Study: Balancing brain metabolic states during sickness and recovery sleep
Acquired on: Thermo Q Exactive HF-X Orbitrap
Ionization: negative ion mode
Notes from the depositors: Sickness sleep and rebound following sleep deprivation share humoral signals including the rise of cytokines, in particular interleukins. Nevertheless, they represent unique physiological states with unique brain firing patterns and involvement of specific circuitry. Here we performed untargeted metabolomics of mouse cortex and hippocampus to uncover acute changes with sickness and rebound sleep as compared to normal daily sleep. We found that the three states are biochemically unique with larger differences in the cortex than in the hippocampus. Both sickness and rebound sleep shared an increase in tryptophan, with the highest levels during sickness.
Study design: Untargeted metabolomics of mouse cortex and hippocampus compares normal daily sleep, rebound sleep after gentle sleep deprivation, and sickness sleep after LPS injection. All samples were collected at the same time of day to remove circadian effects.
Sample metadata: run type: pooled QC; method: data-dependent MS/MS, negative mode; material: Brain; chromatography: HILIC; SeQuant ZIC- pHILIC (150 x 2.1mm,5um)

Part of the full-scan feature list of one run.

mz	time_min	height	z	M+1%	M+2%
78.9590	19.96	6.3e5	-	-	-
112.0516	19.97	3.7e6	-	-	-
96.9695	19.97	2.4e6	-	-	-
118.9182	20.00	5.8e6	-	-	-
84.0090	20.00	1.5e6	-	-	-
112.9855	20.00	8.9e5	-	-	-
91.0220	20.01	6.7e6	-	-	-
117.9285	20.01	4.1e6	-	-	-
85.0294	20.01	9.3e5	-	-	-
118.9269	20.03	9.9e5	-	-	-
96.9695	20.06	2.3e6	-	-	-
84.0090	20.06	1.4e6	-	-	-
78.9590	20.06	5.9e5	-	-	-
112.0515	20.09	3.1e6	-	-	-
91.0220	20.10	6.7e6	-	-	-
118.9180	20.13	6.0e6	-	-	-
121.0293	20.13	5.3e6	-	-	-
87.0450	20.13	4.3e6	-	-	-
117.9285	20.13	4.1e6	-	-	-
143.1075	20.13	4.0e6	-	-	-
171.1389	20.13	2.0e6	-	-	-
88.0403	20.13	6.1e5	-	-	-
78.9589	20.13	5.8e5	-	-	-
91.0220	20.14	7.1e6	-	-	-
161.9135	20.14	5.4e6	-	-	-
101.0607	20.14	5.3e6	-	-	-
93.0344	20.14	5.3e6	-	-	-
219.1752	20.14	3.7e6	-	-	-
255.2328	20.14	2.7e6	-	-	-
96.9695	20.14	2.4e6	-	-	-
115.0399	20.14	1.1e6	-	-	-
85.9995	20.14	7.6e5	-	-	-
174.0406	20.17	3.1e6	-	-	-
112.0515	20.19	3.5e6	-	-	-
118.9268	20.19	9.7e5	1	5	-
179.0559	20.20	1.1e6	-	-	-
106.0409	20.22	1.0e6	-	-	-
118.9180	20.23	5.0e6	-	-	-
93.0012	20.23	9.9e5	-	-	-
216.8536	20.25	6.1e6	-	-	-
157.1232	20.25	5.3e6	-	-	-
117.9285	20.25	4.1e6	-	-	-
171.1389	20.25	2.0e6	-	-	-
84.0090	20.25	1.7e6	-	-	-
166.9935	20.25	1.7e6	-	-	-
162.9136	20.25	5.6e5	-	-	-
161.9134	20.26	5.0e6	-	-	-
115.0763	20.28	6.2e6	-	-	-
101.0606	20.28	5.4e6	-	-	-
93.0344	20.28	5.2e6	-	-	-
138.0195	20.28	4.4e6	-	-	-
89.0243	20.28	1.7e6	-	-	-
201.9060	20.28	5.4e5	-	-	-
219.1752	20.29	3.9e6	-	-	-
129.0919	20.29	3.0e6	-	-	-
151.0399	20.29	1.0e6	-	-	-
174.0405	20.31	3.3e6	-	-	-
219.1752	20.33	3.8e6	1	1	-
171.1389	20.35	2.0e6	-	-	-
115.0764	20.36	6.0e6	-	-	-
174.0406	20.36	3.0e6	-	-	-
134.0472	20.39	1.0e6	-	-	-
91.0220	20.41	6.6e6	-	-	-
174.0406	20.41	3.1e6	-	-	-
165.0406	20.41	6.7e5	-	-	-
105.0555	20.41	6.0e5	-	-	-
115.0763	20.45	5.9e6	-	-	-
101.0606	20.45	5.2e6	-	-	-
93.0012	20.45	9.8e5	-	-	-
91.0220	20.46	6.4e6	-	-	-
93.0345	20.48	4.9e6	-	-	-
117.9285	20.49	4.3e6	-	-	-
255.2328	20.49	2.9e6	-	-	-
96.9695	20.49	2.2e6	-	-	-
174.0406	20.51	3.3e6	-	-	-
171.1389	20.52	2.0e6	-	-	-
118.9266	20.52	1.1e6	-	-	-
85.9995	20.52	6.4e5	-	-	-
91.0220	20.54	6.6e6	-	-	-
101.0606	20.54	5.3e6	-	-	-
166.9935	20.55	1.5e6	-	-	-
93.0344	20.57	5.1e6	-	-	-
87.0450	20.57	4.3e6	-	-	-
115.0763	20.58	5.9e6	-	-	-
171.1389	20.58	2.0e6	-	-	-
93.0012	20.59	9.4e5	-	-	-
93.0344	20.62	4.9e6	-	-	-
94.9805	20.64	7.1e6	-	-	-
174.0406	20.64	3.3e6	-	-	-
73.0294	20.64	3.0e6	-	-	-
106.0409	20.64	8.8e5	-	-	-
89.0243	20.65	1.8e6	-	-	-
112.9855	20.65	1.1e6	-	-	-
279.2326	20.65	5.9e5	-	-	-
115.0764	20.67	5.9e6	-	-	-
101.0606	20.67	5.1e6	-	-	-
179.0559	20.70	1.0e6	-	-	-
93.0344	20.71	5.0e6	-	-	-
174.0406	20.71	3.5e6	-	-	-
118.9266	20.71	1.2e6	-	-	-
